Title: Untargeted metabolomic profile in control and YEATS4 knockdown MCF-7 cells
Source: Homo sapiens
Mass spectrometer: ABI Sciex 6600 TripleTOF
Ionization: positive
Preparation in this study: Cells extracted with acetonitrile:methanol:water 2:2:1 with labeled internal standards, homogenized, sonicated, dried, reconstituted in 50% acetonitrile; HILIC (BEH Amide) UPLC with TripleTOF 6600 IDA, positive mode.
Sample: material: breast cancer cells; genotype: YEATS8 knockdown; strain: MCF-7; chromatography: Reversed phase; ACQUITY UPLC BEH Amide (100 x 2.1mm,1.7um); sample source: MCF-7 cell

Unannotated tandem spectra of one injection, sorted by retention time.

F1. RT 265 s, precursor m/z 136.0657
strong (>30%): 119.0371 136.0646
medium (5-30%): 92.0260 67.0318 70.0745 94.0430 109.0149 43.0136 44.0577 45.0558 46.0737 55.0298 56.0510 60.9921 65.0379 68.9776 77.0380 85.0116

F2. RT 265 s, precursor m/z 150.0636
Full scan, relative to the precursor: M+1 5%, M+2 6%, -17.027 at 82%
strong (>30%): 61.0119 56.0510
medium (5-30%): 74.0262
weak (<5%): 87.0267 44.9804 102.0555

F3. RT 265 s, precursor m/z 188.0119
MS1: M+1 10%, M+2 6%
strong (>30%): 61.0119 56.0489 118.0669
medium (5-30%): 81.9976 143.0755 74.0262 146.0613 56.9659 142.0670 144.0808 170.0646 72.0803 84.0490 102.0584 103.9267 71.9515 79.9791 86.9611

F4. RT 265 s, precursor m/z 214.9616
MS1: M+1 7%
strong (>30%): 154.9376 98.9756
medium (5-30%): 112.9290 86.1009 54.9850 56.9637 72.9372 142.9612 169.0946 172.9541 44.0381 46.9295 70.0650 72.0803 82.9971 84.0026 87.1014 95.9125

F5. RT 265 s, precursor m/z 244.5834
strong (>30%): 102.9690
medium (5-30%): 67.9833 112.0050 154.9359 56.9680 82.0002 101.0090 102.0101 111.0033 140.0424 142.0402 147.0174 186.0263 190.0172
weak (<5%): 61.0163 70.0686 75.9392 82.9792

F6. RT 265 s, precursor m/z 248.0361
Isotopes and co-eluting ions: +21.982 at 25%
strong (>30%): 81.9963 56.9659 98.9784 102.9562 142.0033 188.0059 103.9253
medium (5-30%): 93.9994 109.9972 118.9497 82.9996 86.9598 112.0065 120.0897 100.9384 139.9842 146.9186 160.0699

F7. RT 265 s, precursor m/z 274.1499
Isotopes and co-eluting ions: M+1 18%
strong (>30%): 124.0537 142.0653
medium (5-30%): 214.1007 168.0910 86.0983 81.0447 98.9756 44.0511 56.9659 82.9984 41.9174 101.9519 111.0107 114.0609 126.9902 137.0500 153.0854 179.0318

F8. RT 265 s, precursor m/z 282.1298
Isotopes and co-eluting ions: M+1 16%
strong (>30%): 150.0817
medium (5-30%): 98.9742 240.9998
weak (<5%): 124.0506 61.0130 86.0983 116.9898 130.8742 152.0699 168.0928 176.0097 187.0398 204.0126 259.0229

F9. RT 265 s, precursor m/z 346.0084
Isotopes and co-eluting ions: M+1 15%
strong (>30%): 214.9632 346.0082
medium (5-30%): 150.0851 269.9680 98.9910 174.0463 196.9468 305.1534 84.9637 156.9735 174.9987 198.9657 213.9815 225.9719 232.9693 244.9803 255.0012 285.1740

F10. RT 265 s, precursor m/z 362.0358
strong (>30%): 214.9632 171.0575 172.9504 260.9717 269.9634 170.0499 190.0056 270.9780
medium (5-30%): 98.9840 99.9848 130.9385 154.9394 241.9892 285.9720 302.1607 67.9833 102.9519 104.0557

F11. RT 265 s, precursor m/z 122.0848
strong (>30%): 56.0510 57.0359
medium (5-30%): 74.0589 41.0412 42.0120 68.0540 44.0549 48.9445 53.9520 55.0256 58.0315 62.0271 62.9324 66.0425 69.0010 77.0405 78.9868 92.9342

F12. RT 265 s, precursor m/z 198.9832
strong (>30%): 98.9784 126.9680
medium (5-30%): 99.9806 57.9373 86.1009 144.9594 54.9881 70.0686 71.9527 82.9996 85.9471 95.0556 96.9974 106.9659 110.0739 112.9216 116.9503 121.0851

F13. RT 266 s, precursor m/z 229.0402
strong (>30%): 142.0033 81.9963 56.9659
medium (5-30%): 98.9770 103.9282 146.9220 70.0686 86.0944 120.0820 71.9515 72.9600 86.9637 102.9505 109.9899 116.0704 118.9512 144.0184 183.0995

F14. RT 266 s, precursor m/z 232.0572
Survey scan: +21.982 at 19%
strong (>30%): 85.0297
medium (5-30%): 126.0433 83.0009 61.0119 112.0228 81.9989 111.0077 154.0398 56.9648 60.0834 98.9812 100.9808 103.9267 104.0557 139.0380 173.0909 187.0302
weak (<5%): 56.0562

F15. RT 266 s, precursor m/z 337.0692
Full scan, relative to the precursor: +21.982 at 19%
strong (>30%): 98.9770 188.0078 182.0854
medium (5-30%): 154.0956 56.9659 112.9246 154.9359 214.9715 71.9539 82.0014 85.0492 87.9415 102.9548 103.9253 110.9826 112.0184 119.9619 123.9473

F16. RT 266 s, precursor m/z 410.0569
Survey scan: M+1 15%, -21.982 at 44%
strong (>30%): 328.0503
medium (5-30%): 256.9755 214.9612 252.0609 346.0658
weak (<5%): 98.9798 132.1086 369.1226 410.0542 86.0996 204.0367 218.9584 270.0627 270.9757 282.0452 350.0221

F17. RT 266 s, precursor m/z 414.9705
strong (>30%): 256.9755
medium (5-30%): 314.0653 328.0579 270.0511 312.0735 154.9131 243.0528 333.0531 346.0527
weak (<5%): 86.0944 98.9770 132.0860 169.1458 200.9868 205.1262 212.9692 214.9632 226.0183

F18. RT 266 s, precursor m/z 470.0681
strong (>30%): 328.0579
medium (5-30%): 256.9709 346.0658 86.0996 214.9570 252.2350 339.1231 368.9875 410.0599 74.9602 117.0475 138.8475 187.9751 223.0659 226.0014 252.0386 286.9782 296.9700

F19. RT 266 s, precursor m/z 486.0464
strong (>30%): 328.0579
medium (5-30%): 470.2283 312.9281 385.1614
weak (<5%): 170.0536 214.9694 251.2004 256.9845 277.0287 278.0003 288.9003 320.0133 339.1102 346.0736 355.0594 359.1280 360.1354 364.0853

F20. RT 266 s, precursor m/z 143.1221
strong (>30%): 83.0010 43.0182 57.9802 84.9974 111.0093
medium (5-30%): 41.0062 44.9446 47.0750 48.0052 50.9999 51.9356 56.9659 62.9135 65.9707 69.0361 70.0686 71.0544 71.9564

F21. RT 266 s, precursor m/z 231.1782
strong (>30%): 98.9771 185.1669
medium (5-30%): 99.9849 56.9627 60.0835 71.9516 82.9972 170.0574 58.0701 84.9417 93.9981 104.9480 105.9206 117.1009 138.0209 153.0195 176.8424 219.2519

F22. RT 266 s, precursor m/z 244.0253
strong (>30%): 101.0120 82.9985
medium (5-30%): 98.9771 111.0064 112.9262 56.9649 86.0984 101.9761 124.0272 143.0202 185.1707 196.9904 58.0862 72.0721 84.9974 97.0722 103.0547 112.0587

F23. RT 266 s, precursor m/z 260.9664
strong (>30%): 98.9771
medium (5-30%): 99.9821 102.9706 141.0405 86.0345 101.0077 147.0192
weak (<5%): 71.9552 101.9563 103.9225 104.8947 112.0259 112.9292 140.0009 142.0504 145.0746 151.0026 153.1221

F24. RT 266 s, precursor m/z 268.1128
strong (>30%): 136.0631
medium (5-30%): 59.0509 141.9834 73.0273 86.0997 97.9952 98.9799 124.0038 139.0199 153.0247 223.9906
weak (<5%): 43.0191 55.0163 57.0328 71.9766 81.0473 82.9856 85.0311

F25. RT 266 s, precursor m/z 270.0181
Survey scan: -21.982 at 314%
strong (>30%): 188.0138 56.9659 142.0052 81.9990 102.9549 112.0111 118.9498
medium (5-30%): 103.9254 96.9463 98.9771 109.9929 170.0556 86.9599 94.0009 97.9938 104.1160 108.9974 115.9873

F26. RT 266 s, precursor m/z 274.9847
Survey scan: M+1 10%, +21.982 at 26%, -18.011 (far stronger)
strong (>30%): 98.9771 125.0592 102.9748 124.0539
medium (5-30%): 188.0080 214.9634 60.9603 83.9795 86.0984 103.9240 142.0621 143.0689 154.0800 154.9413 170.0501 174.0484 215.1139 256.9825

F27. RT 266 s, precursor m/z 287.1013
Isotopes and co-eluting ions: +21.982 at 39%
strong (>30%): 112.0066 98.9771 155.9997 170.0556 56.9649 70.0675 82.0053 124.0116 142.0018 154.9325 156.9525 188.0119 196.9471
medium (5-30%): 82.9844 97.9966 102.9563 113.9710 119.9451

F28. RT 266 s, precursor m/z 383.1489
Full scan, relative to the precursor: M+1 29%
strong (>30%): 383.1483 270.0607 301.1627 170.0556 240.9957 323.1487 328.0455
medium (5-30%): 107.8880 177.0537 179.0527 214.9511 218.9461 239.0319 252.0522 256.9780 281.9747 288.0652 288.3228

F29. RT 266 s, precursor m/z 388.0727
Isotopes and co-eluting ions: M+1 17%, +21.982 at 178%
strong (>30%): 328.0506 214.9614 129.0591
medium (5-30%): 101.0642 111.0493 347.0184 71.0887 89.0615 228.0536 255.9967 257.9747 286.9785 346.0661 57.0763 81.0435 83.0509 98.9785 128.1093

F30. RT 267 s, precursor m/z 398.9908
strong (>30%): 256.9712 286.0413
medium (5-30%): 214.9593 250.0948 72.0792 111.0493 172.9506 180.9874 252.9745 255.0150 268.0298 328.0430 85.1011 98.9855 128.0711 136.0647 156.9138 170.0611
